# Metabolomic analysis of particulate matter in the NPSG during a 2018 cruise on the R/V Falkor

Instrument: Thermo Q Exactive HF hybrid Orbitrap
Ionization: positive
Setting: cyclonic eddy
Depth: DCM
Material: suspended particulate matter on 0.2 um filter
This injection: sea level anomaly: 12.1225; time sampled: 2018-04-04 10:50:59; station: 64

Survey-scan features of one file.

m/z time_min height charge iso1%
230.139 9.75 1.0e5 - -
264.117 9.75 7.4e4 - -
222.057 9.75 6.5e4 - -
188.092 9.75 5.3e4 - -
134.118 9.75 5.2e4 - -
189.076 9.75 5.0e4 - -
233.981 9.75 4.8e4 - -
140.067 9.75 4.5e4 - -
273.170 9.75 4.5e4 - -
253.180 9.75 4.1e4 - -
206.102 9.77 2.2e5 - -
120.066 9.77 1.6e5 - -
156.077 9.77 1.6e5 - -
197.117 9.77 1.5e5 - -
313.143 9.77 5.5e4 - -
286.165 9.77 5.0e4 - -
175.112 9.77 4.5e4 - -
127.112 9.77 3.8e4 - -
244.118 9.77 3.6e4 - -
269.011 9.78 2.1e5 - -
130.047 9.78 1.5e5 - -
241.019 9.78 1.4e5 - -
157.980 9.78 4.6e4 - -
149.133 9.78 3.9e4 - -
112.084 9.78 3.8e4 - -
264.181 9.78 3.8e4 - -
94.546 9.80 2.3e5 - -
142.054 9.80 1.4e5 - -
264.144 9.80 9.4e4 - -
250.111 9.80 6.1e4 - -
101.985 9.80 5.1e4 - -
173.117 9.80 4.8e4 - -
153.033 9.80 4.4e4 - -
418.244 9.80 4.1e4 - -
337.205 9.80 3.8e4 - -
275.071 9.81 1.6e5 - -
140.047 9.81 4.5e4 - -
147.113 9.81 4.3e4 - -
227.091 9.81 3.7e4 - -
314.997 9.83 9.7e4 - -
179.054 9.83 9.4e4 - -
223.987 9.83 5.6e4 - -
390.212 9.83 4.0e4 - -
360.238 9.83 3.8e4 - -
218.102 9.84 6.4e4 - -
299.149 9.84 5.5e4 - -
172.133 9.84 5.2e4 - -
335.189 9.84 4.6e4 - -
272.970 9.86 3.1e5 - -
130.086 9.86 3.0e5 - -
110.072 9.86 3.0e5 - -
75.056 9.86 3.0e5 - -
252.144 9.86 2.9e5 - -
138.055 9.86 2.8e5 - -
109.076 9.86 2.6e5 - -
125.107 9.86 2.6e5 - -
99.056 9.86 2.6e5 - -
140.082 9.86 2.5e5 - -
100.087 9.86 2.5e5 - -
113.071 9.86 2.4e5 - -
122.072 9.86 2.3e5 - -
129.066 9.86 2.3e5 - -
126.066 9.86 2.0e5 - -
105.044 9.86 2.0e5 - -
146.092 9.86 2.0e5 - -
117.103 9.86 1.9e5 - -
148.106 9.86 1.8e5 - -
212.128 9.86 1.5e5 - -
70.066 9.86 1.4e5 - -
180.102 9.86 1.4e5 - -
127.098 9.86 1.2e5 - -
110.060 9.86 1.1e5 - -
201.112 9.86 1.1e5 - -
210.113 9.86 1.1e5 - -
160.097 9.86 9.0e4 - -
258.134 9.86 7.5e4 - -
147.117 9.86 7.5e4 - -
153.102 9.86 6.9e4 - -
128.071 9.86 6.4e4 - -
251.128 9.86 6.4e4 - -
224.128 9.86 6.4e4 - -
140.107 9.86 6.4e4 - -
226.108 9.86 6.2e4 - -
214.144 9.86 6.2e4 - -
219.989 9.86 5.5e4 - -
184.108 9.86 4.9e4 - -
313.164 9.86 4.8e4 - -
181.122 9.87 1.6e5 - -
106.087 9.87 1.4e5 - -
226.021 9.87 1.0e5 - -
290.196 9.87 7.6e4 - -
239.164 9.87 6.0e4 - -
203.092 9.87 5.0e4 - -
173.993 9.87 4.9e4 - -
211.044 9.87 4.3e4 - -
171.102 9.89 2.2e5 - -
228.123 9.89 1.0e5 - -
121.065 9.89 7.5e4 - -
242.139 9.89 7.1e4 - -
464.993 9.89 5.6e4 - -
374.217 9.89 5.5e4 - -
360.201 9.89 5.1e4 - -
173.081 9.89 5.0e4 - -
179.143 9.89 4.7e4 - -
231.123 9.89 4.6e4 - -
87.045 9.89 4.3e4 - -
121.101 9.90 2.8e5 - -
248.149 9.90 1.8e5 - -
125.060 9.90 1.8e5 - -
126.041 9.90 1.4e5 - -
201.039 9.90 1.3e5 - -
185.081 9.90 1.2e5 - -
119.086 9.90 1.2e5 - -
171.065 9.90 1.1e5 - -
308.170 9.90 1.1e5 - -
306.155 9.90 6.8e4 - -
227.212 9.90 6.1e4 - -
271.116 9.90 5.7e4 - -
228.159 9.90 5.5e4 - -
177.091 9.90 5.5e4 - -
165.128 9.90 5.1e4 - -
191.107 9.90 4.5e4 - -
410.238 9.90 4.1e4 - -
140.067 9.90 4.0e4 - -
318.191 9.92 2.1e5 - -
179.107 9.92 2.0e5 - -
124.038 9.92 1.5e5 - -
260.149 9.92 1.1e5 - -
241.107 9.92 7.0e4 - -
241.155 9.92 5.6e4 - -
378.249 9.92 4.4e4 - -
275.149 9.92 4.0e4 - -
344.207 9.92 4.0e4 - -
239.139 9.93 1.8e5 - -
368.099 9.93 1.1e5 - -
151.075 9.93 9.0e4 - -
154.123 9.93 6.8e4 - -
209.154 9.93 5.8e4 - -
85.065 9.93 5.8e4 - -
232.984 9.93 5.2e4 - -
318.155 9.93 5.0e4 - -
240.123 9.93 4.6e4 - -
376.197 9.93 4.2e4 - -
153.091 9.95 2.5e5 - -
84.045 9.95 2.2e5 - -
202.107 9.95 1.8e5 - -
127.076 9.95 1.7e5 - -
143.067 9.95 8.7e4 - -
257.138 9.95 8.5e4 - -
253.180 9.95 5.9e4 - -
232.118 9.95 5.8e4 - -
212.986 9.95 5.6e4 - -
222.149 9.95 5.3e4 - -
137.060 9.95 5.0e4 - -
226.144 9.95 4.9e4 - -
259.008 9.95 4.8e4 - -
244.191 9.95 4.4e4 - -
84.081 9.95 4.3e4 - -
286.113 9.96 9.7e4 - -
186.113 9.96 9.6e4 - -
163.075 9.96 6.4e4 - -
199.133 9.96 5.8e4 - -
280.176 9.96 5.5e4 - -
118.035 9.96 4.8e4 - -
311.185 9.98 5.0e4 - -
334.186 10.01 2.7e5 - -
99.045 10.01 2.6e5 - -
113.060 10.01 2.3e5 - -
155.070 10.01 1.5e5 - -
282.118 10.01 1.0e5 - -
95.050 10.01 9.0e4 - -
246.134 10.01 6.7e4 - -
325.202 10.01 5.0e4 - -
85.029 10.01 5.0e4 - -
153.127 10.01 5.0e4 - -
133.061 10.01 4.7e4 - -
450.270 10.01 4.4e4 - -
204.123 10.02 2.9e5 - -
154.086 10.02 1.1e5 - -
376.233 10.02 1.0e5 - -
253.143 10.02 1.0e5 - -
266.160 10.02 6.4e4 - -
295.190 10.02 5.4e4 - -
257.102 10.02 4.9e4 - -
87.056 10.02 4.5e4 - -
148.097 10.02 3.9e4 - -
337.153 10.04 6.6e4 - -
360.150 10.07 2.6e5 - -
377.133 10.07 2.0e5 - -
153.055 10.07 1.3e5 - -
151.112 10.07 1.0e5 - -
371.187 10.07 9.4e4 - -
366.212 10.07 9.0e4 - -
364.197 10.07 6.8e4 - -
151.070 10.07 5.5e4 - -
333.129 10.07 4.2e4 - -
377.146 10.09 2.2e5 - -
365.106 10.09 8.0e4 - -
352.233 10.09 7.0e4 - -
133.061 10.09 5.1e4 - -
